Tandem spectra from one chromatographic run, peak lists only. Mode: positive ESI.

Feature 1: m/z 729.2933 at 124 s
(57.0428 123)
(69.0467 127)
(87.0572 147)
(127.0561 256)
(195.0980 1000)
(213.1080 314)
(281.1468 554)
(282.1589 231)
(283.1448 170)
(299.1587 134)
(367.2025 148)
(368.1952 116)
(449.2666 110)
(550.3765 157)

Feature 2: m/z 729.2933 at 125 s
(195.0705 242)
(195.0991 1000)
(196.0942 270)
(197.1199 170)
(213.1106 262)
(265.1057 116)
(281.1471 567)
(282.1495 99)
(299.1503 134)
(301.1750 93)
(367.1952 269)
(370.1978 97)
(542.2509 200)
(542.4360 131)

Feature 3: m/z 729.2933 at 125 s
(91.0697 236)
(116.0659 246)
(175.0796 175)
(195.0999 1000)
(232.2102 177)
(247.1315 234)
(281.1481 394)
(281.1662 215)
(288.3302 190)
(290.1486 184)
(300.1648 253)
(367.1867 406)
(370.2127 297)
(390.1845 249)

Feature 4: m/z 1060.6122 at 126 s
(194.1563 107)
(475.3489 100)
(815.6339 110)
(843.6089 145)
(873.6797 101)
(917.7259 129)
(988.7573 101)
(989.7851 166)
(1016.7709 713)
(1017.7716 1000)
(1018.7762 402)
(1032.8085 327)
(1033.8114 276)
(1034.8168 128)

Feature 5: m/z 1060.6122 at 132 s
(458.2917 65)
(519.3083 50)
(533.3292 60)
(735.4197 45)
(931.5563 45)
(962.5706 53)
(988.5788 85)
(1015.6299 47)
(1016.5869 411)
(1017.5794 212)
(1018.5754 116)
(1032.6145 105)
(1033.6097 123)
(1060.6028 1000)

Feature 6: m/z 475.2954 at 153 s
(57.0795 1000)
(77.0516 521)
(91.0683 207)
(95.0645 96)
(105.0861 62)
(119.1067 79)
(147.1393 56)
(152.0820 77)
(153.0966 184)
(175.0480 61)
(251.0903 120)

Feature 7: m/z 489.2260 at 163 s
(77.0375 205)
(79.0533 136)
(91.0528 94)
(103.0530 60)
(105.0698 1000)
(106.0731 102)

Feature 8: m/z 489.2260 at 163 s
(57.0692 42)
(77.0379 121)
(79.0529 134)
(91.0533 77)
(105.0698 1000)
(106.0722 68)
(119.0472 50)

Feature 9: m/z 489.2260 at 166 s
(77.0370 90)
(79.0538 137)
(91.0556 76)
(103.0540 53)
(105.0689 1000)
(106.0712 114)
(119.0479 94)

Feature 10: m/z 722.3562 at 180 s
(77.0402 44)
(105.0352 121)
(130.0254 147)
(132.0455 55)
(224.0681 1000)
(225.0742 188)
(242.0723 70)
(264.0636 63)
(265.0594 43)
(313.1757 51)

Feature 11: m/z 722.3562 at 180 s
(130.0286 140)
(162.0867 68)
(167.0800 51)
(189.0616 59)
(221.1042 83)
(224.0671 1000)
(225.0686 217)
(236.0646 80)
(242.0816 104)
(341.1452 43)
(347.1073 49)
(394.1897 65)

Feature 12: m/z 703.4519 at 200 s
(57.0691 339)
(69.0322 1000)
(73.0059 125)
(85.0273 200)
(88.0735 296)
(96.0776 299)
(107.0808 703)
(115.0332 516)
(135.0729 580)
(158.1047 97)
(227.0670 201)
(283.0945 210)
(451.1836 288)
(565.7224 77)

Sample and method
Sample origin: Antarctic bacteria
Mass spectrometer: Agilent QTOF
Medium: M2
Study: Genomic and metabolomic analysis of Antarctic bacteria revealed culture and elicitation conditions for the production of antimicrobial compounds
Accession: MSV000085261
